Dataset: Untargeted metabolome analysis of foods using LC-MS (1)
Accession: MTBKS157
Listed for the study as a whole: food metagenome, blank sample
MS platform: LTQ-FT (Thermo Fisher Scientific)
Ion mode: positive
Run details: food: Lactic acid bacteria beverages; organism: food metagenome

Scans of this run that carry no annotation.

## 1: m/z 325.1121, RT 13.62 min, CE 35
- 126.984 = 7
- 144.842 = 11
- 162.916 = 15
- 229.084 = 13
- 240.829 = 8
- 258.908 = 20
- 268.131 = 10
- 271.090 = 28
- 288.947 = 100
- 307.010 = 35

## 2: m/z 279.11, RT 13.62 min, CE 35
- 164.939 = 35
- 201.009 = 9
- 204.767 = 5
- 218.971 = 20
- 224.914 = 32
- 231.078 = 20
- 233.023 = 7
- 242.969 = 52
- 260.950 = 100

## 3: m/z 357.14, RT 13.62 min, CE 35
- 199.171 = 12
- 212.122 = 8
- 251.121 = 9
- 283.143 = 12
- 321.296 = 15
- 329.357 = 21
- 338.302 = 37
- 339.173 = 100
- 347.192 = 15
- 348.085 = 19

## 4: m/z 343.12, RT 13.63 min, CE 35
- 166.198 = 33
- 167.029 = 48
- 212.125 = 37
- 213.116 = 62
- 252.865 = 34
- 259.218 = 26
- 283.191 = 28
- 297.134 = 29
- 307.007 = 47
- 325.266 = 100

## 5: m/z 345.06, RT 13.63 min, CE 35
- 184.151 = 16
- 263.273 = 15
- 280.248 = 15
- 285.174 = 28
- 296.158 = 25
- 299.218 = 14
- 308.125 = 37
- 309.236 = 26
- 326.347 = 100
- 327.174 = 91

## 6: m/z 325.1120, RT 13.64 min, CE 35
- 144.968 = 14
- 162.920 = 24
- 228.968 = 16
- 240.860 = 10
- 258.937 = 22
- 268.144 = 9
- 271.115 = 26
- 288.350 = 20
- 288.990 = 100
- 306.986 = 41

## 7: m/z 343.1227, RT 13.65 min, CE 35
- 165.985 = 21
- 212.272 = 24
- 213.240 = 32
- 214.184 = 13
- 265.039 = 15
- 283.229 = 13
- 296.190 = 38
- 297.267 = 21
- 325.211 = 100
- 328.153 = 18

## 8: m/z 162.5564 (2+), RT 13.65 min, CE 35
- 102.873 = 5
- 114.846 = 6
- 116.864 = 92
- 126.942 = 8
- 134.911 = 58
- 144.952 = 100

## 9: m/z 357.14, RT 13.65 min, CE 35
- 199.027 = 47
- 226.999 = 64
- 281.261 = 13
- 281.967 = 16
- 307.726 = 12
- 312.040 = 15
- 329.196 = 12
- 338.225 = 17
- 339.313 = 100
- 347.711 = 48

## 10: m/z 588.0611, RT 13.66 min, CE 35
- 382.060 = 19
- 395.049 = 11
- 407.091 = 10
- 408.146 = 7
- 425.174 = 24
- 425.994 = 30
- 544.094 = 100
- 569.556 = 14
- 570.388 = 8
- 576.334 = 14

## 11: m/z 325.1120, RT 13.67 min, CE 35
- 126.905 = 10
- 144.841 = 15
- 162.880 = 21
- 229.038 = 11
- 240.879 = 12
- 258.939 = 19
- 271.056 = 28
- 288.346 = 15
- 288.981 = 100
- 307.006 = 39

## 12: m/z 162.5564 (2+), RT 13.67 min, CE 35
- 102.919 = 4
- 106.944 = 5
- 114.935 = 6
- 116.895 = 80
- 126.962 = 10
- 134.896 = 63
- 144.914 = 100

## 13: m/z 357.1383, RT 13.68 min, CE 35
- 199.162 = 23
- 227.088 = 73
- 238.854 = 8
- 279.296 = 7
- 308.064 = 9
- 321.180 = 11
- 325.977 = 8
- 339.026 = 100
- 345.733 = 20
- 351.399 = 20

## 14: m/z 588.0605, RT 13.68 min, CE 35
- 382.061 = 25
- 395.042 = 15
- 407.131 = 10
- 425.276 = 25
- 426.134 = 41
- 544.074 = 100
- 569.074 = 7
- 570.095 = 11
- 575.511 = 8
- 578.677 = 8

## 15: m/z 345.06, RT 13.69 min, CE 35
- 254.841 = 11
- 273.194 = 9
- 285.140 = 11
- 287.073 = 19
- 296.038 = 8
- 299.199 = 17
- 309.235 = 32
- 326.137 = 83
- 327.078 = 100
- 336.155 = 20

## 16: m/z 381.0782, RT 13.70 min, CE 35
- 195.147 = 73
- 196.106 = 7
- 200.979 = 8
- 290.278 = 8
- 344.275 = 16
- 345.295 = 11
- 362.250 = 73
- 363.315 = 100
- 364.362 = 13
- 371.829 = 17

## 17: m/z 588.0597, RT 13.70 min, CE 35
- 382.073 = 18
- 397.958 = 7
- 407.041 = 10
- 416.411 = 9
- 425.218 = 20
- 425.983 = 32
- 544.065 = 100
- 569.202 = 17
- 571.036 = 6
- 574.889 = 7

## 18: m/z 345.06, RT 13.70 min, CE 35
- 229.132 = 15
- 253.968 = 16
- 254.903 = 20
- 263.319 = 31
- 264.126 = 15
- 299.268 = 26
- 309.018 = 15
- 324.050 = 16
- 326.226 = 46
- 327.268 = 100

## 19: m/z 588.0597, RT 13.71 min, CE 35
- 277.059 = 16
- 306.886 = 22
- 336.904 = 28
- 366.939 = 22
- 396.985 = 48
- 409.064 = 59
- 427.031 = 100
- 544.078 = 21
- 545.122 = 14
- 571.286 = 14

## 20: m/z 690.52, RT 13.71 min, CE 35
- 582.836 = 29
- 621.583 = 29
- 652.647 = 69
- 653.451 = 32
- 663.365 = 24
- 664.157 = 26
- 671.898 = 31
- 672.632 = 68
- 676.412 = 22
- 680.978 = 100

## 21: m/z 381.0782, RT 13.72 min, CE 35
- 195.114 = 96
- 196.118 = 10
- 219.078 = 10
- 320.334 = 11
- 344.306 = 18
- 345.225 = 9
- 362.275 = 89
- 363.209 = 100
- 364.284 = 15
- 371.697 = 16

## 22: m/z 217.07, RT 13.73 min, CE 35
- 139.059 = 4
- 168.943 = 57
- 180.927 = 23
- 198.967 = 100

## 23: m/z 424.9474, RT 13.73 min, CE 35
- 336.044 = 10
- 382.104 = 100
- 407.255 = 7
- 408.217 = 4

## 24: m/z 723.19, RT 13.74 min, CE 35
- 380.311 = 20
- 561.086 = 19
- 579.505 = 21
- 639.176 = 24
- 648.007 = 22
- 655.884 = 34
- 667.387 = 18
- 668.467 = 39
- 704.762 = 100
- 711.327 = 76

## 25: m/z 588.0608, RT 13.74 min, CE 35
- 277.048 = 17
- 306.889 = 23
- 336.928 = 24
- 366.961 = 25
- 391.127 = 12
- 397.009 = 58
- 409.074 = 60
- 427.078 = 100
- 544.089 = 22
- 571.131 = 14

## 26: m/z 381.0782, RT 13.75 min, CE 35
- 195.139 = 100
- 200.872 = 6
- 218.990 = 13
- 289.769 = 5
- 344.378 = 17
- 345.315 = 13
- 362.342 = 81
- 363.270 = 99
- 364.214 = 17
- 371.776 = 7

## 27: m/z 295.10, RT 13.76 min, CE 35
- 162.918 = 14
- 199.094 = 12
- 204.771 = 9
- 217.019 = 18
- 234.898 = 17
- 240.993 = 12
- 246.950 = 15
- 249.088 = 19
- 259.007 = 79
- 277.111 = 100

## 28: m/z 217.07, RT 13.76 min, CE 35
- 139.034 = 4
- 168.974 = 53
- 181.034 = 22
- 198.962 = 100

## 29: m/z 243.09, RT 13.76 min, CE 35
- 164.877 = 4
- 178.966 = 5
- 183.018 = 5
- 195.033 = 10
- 196.939 = 7
- 201.966 = 6
- 206.944 = 24
- 225.037 = 100

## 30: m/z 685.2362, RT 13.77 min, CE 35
- 450.274 = 41
- 513.820 = 29
- 533.255 = 28
- 551.222 = 48
- 604.350 = 28
- 647.463 = 40
- 666.340 = 100
- 666.993 = 33
- 667.612 = 59
- 675.739 = 53

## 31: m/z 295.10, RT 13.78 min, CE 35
- 199.069 = 7
- 205.090 = 9
- 213.756 = 9
- 216.903 = 21
- 234.969 = 41
- 249.223 = 14
- 259.043 = 48
- 267.125 = 14
- 277.062 = 100
- 285.745 = 21

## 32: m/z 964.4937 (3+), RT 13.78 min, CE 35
- 880.459 = 22
- 910.475 = 42
- 928.529 = 16
- 946.571 = 100
- 1915.482 = 11
- 1929.016 = 9
- 1934.551 = 37
- 1952.473 = 8
- 1991.187 = 13
- 1994.034 = 13

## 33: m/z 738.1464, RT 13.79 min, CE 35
- 396.082 = 74
- 456.170 = 100
- 486.092 = 39
- 557.945 = 97
- 576.094 = 31
- 657.707 = 24
- 698.342 = 31
- 710.506 = 26
- 719.404 = 38
- 720.845 = 31

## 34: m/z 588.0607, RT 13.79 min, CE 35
- 277.090 = 24
- 306.822 = 18
- 336.874 = 21
- 366.873 = 27
- 397.062 = 50
- 409.063 = 67
- 427.101 = 100
- 544.185 = 15
- 545.226 = 17
- 571.045 = 29

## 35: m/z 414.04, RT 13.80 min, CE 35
- 276.182 = 5
- 294.071 = 39
- 324.079 = 100
- 354.145 = 25
- 365.868 = 10
- 395.651 = 47
- 396.292 = 26
- 404.916 = 18

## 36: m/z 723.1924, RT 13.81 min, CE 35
- 635.167 = 32
- 651.488 = 27
- 672.926 = 27
- 674.191 = 26
- 679.415 = 30
- 694.802 = 32
- 699.170 = 32
- 704.679 = 66
- 711.007 = 100
- 711.701 = 46

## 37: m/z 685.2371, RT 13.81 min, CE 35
- 504.948 = 30
- 533.195 = 35
- 551.225 = 50
- 562.022 = 28
- 577.031 = 46
- 585.711 = 23
- 649.164 = 45
- 666.730 = 100
- 667.675 = 36
- 675.699 = 40

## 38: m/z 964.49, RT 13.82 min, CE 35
- 504.272 = 4
- 802.602 = 5
- 814.521 = 6
- 880.495 = 26
- 892.626 = 6
- 910.475 = 42
- 928.538 = 19
- 946.432 = 100

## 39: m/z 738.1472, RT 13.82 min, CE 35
- 396.218 = 50
- 413.836 = 34
- 431.172 = 22
- 456.110 = 88
- 486.139 = 100
- 566.270 = 23
- 576.134 = 55
- 692.870 = 24
- 719.354 = 27
- 720.283 = 65

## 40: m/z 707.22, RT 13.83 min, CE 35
- 365.135 = 100
- 534.347 = 8
- 535.465 = 15
- 599.065 = 6
- 625.564 = 5
- 662.014 = 5
- 688.649 = 15
- 697.884 = 4

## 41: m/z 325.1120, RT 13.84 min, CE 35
- 164.068 = 12
- 229.999 = 14
- 236.049 = 13
- 254.077 = 18
- 259.752 = 12
- 269.252 = 96
- 270.322 = 33
- 272.016 = 32
- 289.931 = 100
- 308.042 = 41

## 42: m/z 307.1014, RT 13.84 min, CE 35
- 126.976 = 8
- 145.010 = 8
- 199.028 = 9
- 229.024 = 14
- 242.874 = 12
- 259.092 = 8
- 261.068 = 18
- 271.050 = 27
- 279.023 = 11
- 289.090 = 100

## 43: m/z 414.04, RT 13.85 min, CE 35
- 294.072 = 27
- 301.337 = 7
- 323.980 = 100
- 339.322 = 13
- 377.321 = 8
- 378.313 = 9
- 383.828 = 6
- 395.261 = 29
- 396.061 = 57
- 405.279 = 6

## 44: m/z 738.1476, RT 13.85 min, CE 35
- 276.073 = 13
- 396.244 = 39
- 456.217 = 100
- 466.501 = 30
- 558.057 = 61
- 566.520 = 34
- 576.429 = 15
- 647.946 = 22
- 679.488 = 43
- 711.483 = 34

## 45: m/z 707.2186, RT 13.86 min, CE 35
- 365.132 = 100
- 535.158 = 7
- 584.010 = 4
- 599.377 = 5
- 633.995 = 14
- 663.240 = 5
- 680.087 = 8
- 688.583 = 5
- 694.491 = 15
- 697.621 = 9

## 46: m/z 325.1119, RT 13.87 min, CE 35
- 163.140 = 12
- 164.004 = 13
- 228.961 = 10
- 241.941 = 10
- 268.249 = 18
- 269.165 = 59
- 270.133 = 9
- 271.991 = 27
- 290.056 = 100
- 308.100 = 46

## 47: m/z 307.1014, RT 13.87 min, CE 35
- 145.052 = 6
- 198.997 = 11
- 217.011 = 7
- 225.207 = 8
- 229.016 = 17
- 242.822 = 18
- 260.947 = 19
- 270.978 = 27
- 279.062 = 16
- 289.041 = 100

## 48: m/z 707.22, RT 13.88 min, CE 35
- 365.220 = 100
- 518.267 = 8
- 527.185 = 9
- 535.313 = 20
- 536.041 = 6
- 544.242 = 7
- 599.718 = 9
- 608.036 = 9
- 653.355 = 12
- 670.576 = 6

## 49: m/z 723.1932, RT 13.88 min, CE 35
- 381.364 = 24
- 597.112 = 19
- 633.471 = 48
- 645.510 = 24
- 674.818 = 62
- 683.963 = 41
- 686.255 = 18
- 704.872 = 100
- 705.682 = 21
- 711.351 = 18

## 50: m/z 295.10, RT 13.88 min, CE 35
- 162.923 = 13
- 198.934 = 6
- 217.043 = 35
- 234.844 = 17
- 240.847 = 8
- 247.026 = 10
- 248.992 = 19
- 253.128 = 11
- 258.954 = 46
- 277.138 = 100

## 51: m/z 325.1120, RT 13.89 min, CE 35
- 211.975 = 5
- 229.904 = 11
- 241.795 = 7
- 254.144 = 6
- 268.158 = 22
- 269.191 = 100
- 270.176 = 17
- 272.189 = 12
- 289.890 = 61
- 307.983 = 35

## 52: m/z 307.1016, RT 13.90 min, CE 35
- 144.871 = 11
- 162.910 = 6
- 198.905 = 6
- 224.937 = 6
- 228.953 = 13
- 243.052 = 8
- 260.976 = 9
- 271.029 = 18
- 278.961 = 6
- 289.060 = 100

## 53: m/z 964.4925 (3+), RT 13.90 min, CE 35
- 814.453 = 6
- 880.525 = 19
- 892.619 = 5
- 910.572 = 47
- 928.413 = 14
- 946.641 = 100
- 1950.034 = 32
- 1976.479 = 5
- 1978.917 = 6
- 1989.733 = 11

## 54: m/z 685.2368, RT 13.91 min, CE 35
- 342.377 = 49
- 358.101 = 37
- 450.312 = 69
- 523.310 = 84
- 551.189 = 66
- 577.432 = 65
- 594.753 = 42
- 650.267 = 41
- 666.426 = 53
- 667.296 = 100

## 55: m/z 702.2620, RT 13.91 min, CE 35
- 482.115 = 33
- 501.400 = 88
- 520.005 = 47
- 604.299 = 12
- 620.497 = 27
- 629.832 = 100
- 656.818 = 11
- 680.881 = 39
- 684.100 = 39
- 690.635 = 29

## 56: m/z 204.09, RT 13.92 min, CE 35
- 113.987 = 32
- 125.987 = 50
- 126.906 = 10
- 137.992 = 15
- 143.877 = 100
- 144.968 = 21
- 150.055 = 9
- 155.997 = 28
- 167.950 = 85
- 186.006 = 60

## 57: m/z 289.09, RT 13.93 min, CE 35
- 126.913 = 8
- 144.925 = 8
- 198.843 = 10
- 208.039 = 9
- 211.081 = 9
- 229.072 = 9
- 243.016 = 11
- 252.923 = 27
- 271.019 = 100
- 280.053 = 28

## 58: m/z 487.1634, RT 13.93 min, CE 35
- 289.035 = 11
- 324.983 = 27
- 444.462 = 14
- 451.098 = 13
- 459.276 = 12
- 460.070 = 8
- 468.518 = 18
- 469.376 = 7
- 477.502 = 100
- 478.336 = 7

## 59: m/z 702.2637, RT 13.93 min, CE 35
- 476.391 = 28
- 501.420 = 32
- 515.890 = 36
- 539.812 = 34
- 643.289 = 100
- 662.089 = 33
- 668.018 = 15
- 681.723 = 23
- 689.831 = 76
- 694.108 = 60

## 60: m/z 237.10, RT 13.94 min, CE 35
- 163.036 = 6
- 176.967 = 27
- 189.119 = 5
- 191.135 = 20
- 193.076 = 18
- 195.166 = 11
- 201.092 = 12
- 207.134 = 12
- 209.202 = 10
- 219.145 = 100

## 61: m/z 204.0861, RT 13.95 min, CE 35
- 95.979 = 7
- 113.938 = 39
- 125.943 = 50
- 127.001 = 9
- 137.912 = 20
- 143.932 = 100
- 144.901 = 19
- 156.048 = 21
- 167.925 = 86
- 185.975 = 60

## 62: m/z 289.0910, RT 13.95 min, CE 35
- 126.908 = 14
- 144.976 = 14
- 198.976 = 11
- 208.058 = 10
- 211.100 = 9
- 229.059 = 11
- 243.049 = 10
- 253.073 = 24
- 271.089 = 100
- 280.091 = 32

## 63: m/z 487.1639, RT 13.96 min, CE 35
- 288.931 = 15
- 325.013 = 43
- 396.679 = 8
- 444.403 = 8
- 451.352 = 11
- 459.490 = 8
- 468.346 = 11
- 469.106 = 17
- 474.970 = 11
- 477.520 = 100

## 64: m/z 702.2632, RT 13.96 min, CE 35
- 582.027 = 30
- 593.690 = 20
- 594.360 = 46
- 604.753 = 39
- 613.068 = 19
- 620.132 = 21
- 641.352 = 22
- 647.820 = 59
- 683.698 = 100
- 689.301 = 49

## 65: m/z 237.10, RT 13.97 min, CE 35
- 163.036 = 5
- 172.976 = 5
- 177.055 = 17
- 191.023 = 19
- 193.066 = 13
- 194.894 = 8
- 201.183 = 8
- 207.208 = 7
- 209.147 = 22
- 219.032 = 100

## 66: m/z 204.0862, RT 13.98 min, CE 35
- 95.873 = 10
- 113.921 = 35
- 125.926 = 48
- 126.961 = 10
- 138.026 = 21
- 143.947 = 100
- 145.004 = 19
- 156.047 = 23
- 167.918 = 84
- 186.016 = 61

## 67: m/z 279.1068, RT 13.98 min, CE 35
- 164.959 = 10
- 189.077 = 6
- 191.207 = 8
- 206.898 = 7
- 215.104 = 9
- 218.940 = 20
- 224.995 = 18
- 233.108 = 22
- 243.068 = 27
- 261.097 = 100

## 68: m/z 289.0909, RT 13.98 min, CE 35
- 126.971 = 12
- 144.847 = 10
- 198.877 = 15
- 222.932 = 12
- 229.151 = 13
- 240.942 = 12
- 242.984 = 17
- 253.134 = 35
- 271.091 = 100
- 280.043 = 28

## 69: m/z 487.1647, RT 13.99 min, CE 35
- 288.786 = 19
- 325.014 = 70
- 427.341 = 8
- 433.139 = 15
- 444.888 = 8
- 451.094 = 27
- 468.768 = 11
- 469.397 = 9
- 477.504 = 100
- 478.430 = 14

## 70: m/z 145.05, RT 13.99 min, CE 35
- 98.976 = 16
- 126.871 = 100

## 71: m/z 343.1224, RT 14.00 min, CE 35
- 213.243 = 18
- 214.267 = 16
- 265.281 = 21
- 294.884 = 16
- 297.296 = 25
- 301.175 = 13
- 307.124 = 32
- 315.300 = 14
- 325.245 = 100
- 327.094 = 27

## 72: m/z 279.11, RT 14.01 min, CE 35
- 164.908 = 18
- 215.173 = 7
- 219.092 = 22
- 224.979 = 25
- 231.004 = 13
- 232.861 = 16
- 237.259 = 7
- 243.002 = 27
- 249.039 = 12
- 261.039 = 100

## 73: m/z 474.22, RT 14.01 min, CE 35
- 162.897 = 28
- 289.152 = 5
- 293.874 = 26
- 311.346 = 8
- 311.986 = 25
- 324.944 = 100
- 342.891 = 59
- 455.937 = 25
- 464.848 = 8

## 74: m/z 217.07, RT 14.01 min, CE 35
- 126.991 = 4
- 139.011 = 5
- 157.103 = 4
- 168.977 = 68
- 181.029 = 30
- 198.956 = 100

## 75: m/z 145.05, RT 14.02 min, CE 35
- 98.983 = 15
- 126.906 = 100

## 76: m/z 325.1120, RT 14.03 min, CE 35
- 127.033 = 9
- 144.875 = 16
- 162.918 = 24
- 228.962 = 12
- 258.745 = 27
- 268.150 = 21
- 270.993 = 33
- 288.288 = 20
- 288.974 = 100
- 307.021 = 44

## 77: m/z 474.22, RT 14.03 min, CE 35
- 162.935 = 25
- 180.975 = 5
- 270.877 = 7
- 293.837 = 23
- 312.209 = 15
- 324.297 = 5
- 324.934 = 100
- 342.964 = 47
- 437.287 = 5

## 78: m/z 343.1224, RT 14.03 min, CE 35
- 163.077 = 14
- 223.137 = 10
- 252.910 = 10
- 297.211 = 12
- 301.093 = 11
- 307.170 = 10
- 312.983 = 14
- 315.191 = 16
- 325.194 = 100
- 337.091 = 9

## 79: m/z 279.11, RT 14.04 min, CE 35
- 204.937 = 10
- 215.172 = 8
- 219.064 = 9
- 220.273 = 13
- 233.188 = 35
- 243.060 = 11
- 247.115 = 9
- 248.881 = 22
- 261.165 = 100
- 270.171 = 12

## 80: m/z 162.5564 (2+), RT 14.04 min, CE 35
- 96.967 = 5
- 102.879 = 6
- 114.936 = 7
- 116.881 = 97
- 126.870 = 8
- 134.911 = 71
- 144.988 = 100

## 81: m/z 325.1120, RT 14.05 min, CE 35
- 127.006 = 7
- 144.930 = 11
- 162.822 = 19
- 229.077 = 9
- 240.831 = 10
- 258.733 = 23
- 268.179 = 13
- 270.966 = 25
- 288.923 = 100
- 307.039 = 35

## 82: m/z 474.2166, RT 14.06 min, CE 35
- 144.836 = 7
- 162.945 = 24
- 288.914 = 9
- 293.951 = 26
- 306.793 = 9
- 311.770 = 40
- 324.838 = 100
- 342.960 = 66
- 362.203 = 6
- 456.166 = 14

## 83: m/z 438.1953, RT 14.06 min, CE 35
- 126.977 = 8
- 132.039 = 9
- 144.968 = 39
- 203.035 = 25
- 306.269 = 14
- 306.998 = 100
- 391.891 = 5
- 394.005 = 5
- 420.134 = 6

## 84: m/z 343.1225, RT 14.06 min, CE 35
- 144.943 = 5
- 162.986 = 7
- 239.164 = 4
- 252.971 = 11
- 259.056 = 7
- 271.142 = 6
- 307.218 = 9
- 324.968 = 100
- 326.041 = 8

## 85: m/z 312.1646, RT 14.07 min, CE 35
- 131.841 = 5
- 169.021 = 9
- 197.047 = 100
- 213.117 = 29
- 221.997 = 5
- 294.165 = 8

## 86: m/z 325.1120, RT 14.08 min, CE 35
- 126.998 = 8
- 144.945 = 15
- 162.898 = 20
- 228.964 = 14
- 240.956 = 9
- 258.959 = 20
- 268.188 = 17
- 270.955 = 29
- 288.979 = 100
- 307.115 = 37

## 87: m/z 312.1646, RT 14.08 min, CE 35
- 169.071 = 16
- 197.026 = 100
- 213.160 = 49
- 266.243 = 5
- 276.232 = 6
- 282.196 = 6
- 292.989 = 4
- 294.113 = 13

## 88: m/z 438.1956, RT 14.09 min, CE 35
- 131.943 = 9
- 145.010 = 39
- 204.177 = 4
- 306.847 = 100
- 394.073 = 4

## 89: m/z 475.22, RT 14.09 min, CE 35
- 162.986 = 58
- 163.993 = 14
- 306.802 = 12
- 312.811 = 29
- 324.847 = 100
- 325.904 = 77
- 343.019 = 52
- 343.946 = 43
- 385.221 = 14
- 457.021 = 44

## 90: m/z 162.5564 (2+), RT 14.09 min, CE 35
- 84.905 = 5
- 102.907 = 5
- 114.934 = 5
- 116.882 = 86
- 126.899 = 9
- 134.829 = 67
- 144.878 = 100

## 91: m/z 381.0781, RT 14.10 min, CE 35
- 195.199 = 22
- 201.066 = 27
- 218.933 = 72
- 248.983 = 100
- 290.178 = 13
- 290.898 = 35
- 345.232 = 14
- 362.449 = 55
- 363.287 = 68
- 367.453 = 10

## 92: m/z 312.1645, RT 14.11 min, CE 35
- 131.972 = 64
- 169.073 = 21
- 197.093 = 100
- 213.163 = 32
- 221.789 = 11
- 294.094 = 19

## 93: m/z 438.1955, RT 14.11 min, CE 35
- 126.886 = 7
- 131.990 = 6
- 144.981 = 31
- 203.091 = 16
- 306.295 = 9
- 307.008 = 100
- 420.238 = 7

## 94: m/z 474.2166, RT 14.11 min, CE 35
- 162.863 = 44
- 311.851 = 23
- 312.906 = 36
- 324.995 = 62
- 325.990 = 100
- 342.796 = 70
- 343.914 = 52
- 363.415 = 12
- 453.975 = 12
- 457.244 = 69

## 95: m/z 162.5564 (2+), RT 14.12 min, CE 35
- 102.801 = 5
- 114.929 = 5
- 116.904 = 75
- 126.926 = 9
- 134.879 = 55
- 144.910 = 100

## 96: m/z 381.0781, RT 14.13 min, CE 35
- 195.051 = 36
- 200.942 = 51
- 219.026 = 62
- 249.121 = 84
- 289.901 = 53
- 291.192 = 47
- 314.866 = 11
- 345.267 = 10
- 358.358 = 17
- 363.024 = 100

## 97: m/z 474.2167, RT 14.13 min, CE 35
- 162.889 = 58
- 163.929 = 24
- 294.131 = 17
- 294.994 = 26
- 324.678 = 48
- 326.028 = 100
- 343.326 = 41
- 344.112 = 61
- 457.043 = 40
- 466.371 = 19

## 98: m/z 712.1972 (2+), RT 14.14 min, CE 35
- 288.928 = 6
- 370.118 = 16
- 541.004 = 100
- 739.097 = 13

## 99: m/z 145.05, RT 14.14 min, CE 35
- 99.010 = 15
- 126.888 = 100

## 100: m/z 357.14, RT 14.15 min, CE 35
- 203.257 = 7
- 225.176 = 6
- 259.039 = 13
- 265.063 = 6
- 266.881 = 14
- 276.229 = 14
- 310.177 = 9
- 321.241 = 13
- 339.123 = 100
- 339.798 = 29

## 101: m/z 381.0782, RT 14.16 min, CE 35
- 194.928 = 34
- 200.921 = 56
- 218.935 = 65
- 248.979 = 100
- 289.777 = 54
- 291.341 = 25
- 344.399 = 36
- 363.320 = 79
- 367.317 = 23
- 371.987 = 35

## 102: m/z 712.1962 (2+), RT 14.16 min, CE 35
- 289.027 = 8
- 352.318 = 4
- 369.326 = 8
- 370.216 = 20
- 540.373 = 55
- 541.157 = 100
- 577.064 = 6
- 736.545 = 4
- 739.125 = 30

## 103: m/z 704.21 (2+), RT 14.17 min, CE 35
- 362.188 = 26
- 533.201 = 100
- 686.520 = 9
- 687.477 = 5

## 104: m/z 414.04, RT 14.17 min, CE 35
- 293.903 = 39
- 301.278 = 7
- 324.105 = 100
- 354.090 = 11
- 377.971 = 13
- 381.250 = 7
- 384.234 = 10
- 395.257 = 39
- 396.171 = 77
- 405.162 = 25

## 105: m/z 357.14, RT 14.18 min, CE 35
- 243.158 = 7
- 272.109 = 6
- 290.085 = 9
- 293.154 = 17
- 297.145 = 15
- 315.808 = 5
- 321.091 = 7
- 329.307 = 7
- 339.116 = 100
- 339.992 = 14

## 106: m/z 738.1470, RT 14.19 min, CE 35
- 276.089 = 28
- 366.107 = 28
- 396.127 = 100
- 438.093 = 39
- 455.931 = 81
- 486.102 = 41
- 558.102 = 52
- 575.668 = 70
- 576.378 = 44
- 720.778 = 79

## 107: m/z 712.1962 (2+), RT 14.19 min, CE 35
- 343.074 = 6
- 370.040 = 29
- 432.742 = 6
- 540.432 = 21
- 541.224 = 100
- 589.124 = 16
- 590.926 = 6
- 639.004 = 8
- 739.158 = 50
- 840.261 = 12

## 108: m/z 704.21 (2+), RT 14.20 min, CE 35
- 362.175 = 29
- 533.132 = 100
- 686.448 = 12

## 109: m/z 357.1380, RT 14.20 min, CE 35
- 181.938 = 12
- 255.294 = 7
- 267.248 = 16
- 297.336 = 11
- 311.343 = 28
- 315.160 = 12
- 320.871 = 13
- 338.280 = 15
- 339.228 = 100
- 347.884 = 38

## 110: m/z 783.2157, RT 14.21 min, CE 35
- 416.326 = 33
- 459.432 = 33
- 509.185 = 62
- 579.336 = 42
- 598.740 = 54
- 611.787 = 33
- 687.236 = 34
- 729.804 = 73
- 734.192 = 70
- 770.234 = 100

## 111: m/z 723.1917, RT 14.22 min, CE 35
- 381.271 = 77
- 552.305 = 46
- 590.312 = 39
- 650.850 = 40
- 669.809 = 69
- 676.084 = 42
- 681.382 = 67
- 683.273 = 75
- 704.208 = 39
- 705.015 = 100

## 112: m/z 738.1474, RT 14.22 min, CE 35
- 276.175 = 14
- 395.991 = 37
- 456.159 = 100
- 486.292 = 16
- 557.842 = 48
- 576.007 = 47
- 616.128 = 12
- 656.244 = 13
- 720.117 = 21
- 728.391 = 12

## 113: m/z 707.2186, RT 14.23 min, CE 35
- 365.250 = 100
- 534.996 = 10
- 535.598 = 12
- 544.084 = 5
- 691.216 = 5

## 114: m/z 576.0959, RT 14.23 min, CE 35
- 293.998 = 17
- 395.217 = 34
- 396.120 = 69
- 413.933 = 44
- 456.024 = 58
- 484.588 = 13
- 486.064 = 76
- 516.019 = 15
- 539.480 = 16
- 557.912 = 100

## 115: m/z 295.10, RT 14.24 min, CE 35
- 174.868 = 7
- 195.199 = 5
- 204.971 = 7
- 214.042 = 6
- 216.979 = 12
- 234.840 = 17
- 249.097 = 15
- 259.065 = 35
- 267.208 = 9
- 276.916 = 100

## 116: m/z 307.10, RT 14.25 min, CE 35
- 144.926 = 8
- 229.103 = 11
- 235.181 = 8
- 243.157 = 10
- 246.897 = 9
- 261.094 = 23
- 271.126 = 16
- 276.891 = 10
- 279.113 = 9
- 289.153 = 100

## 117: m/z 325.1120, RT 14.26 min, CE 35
- 259.896 = 9
- 269.200 = 100
- 270.278 = 18
- 272.098 = 9
- 290.025 = 25
- 308.201 = 38

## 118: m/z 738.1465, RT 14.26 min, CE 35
- 336.685 = 19
- 396.145 = 56
- 438.462 = 19
- 456.127 = 89
- 486.119 = 22
- 491.742 = 19
- 557.788 = 52
- 576.059 = 100
- 648.185 = 25
- 720.319 = 63
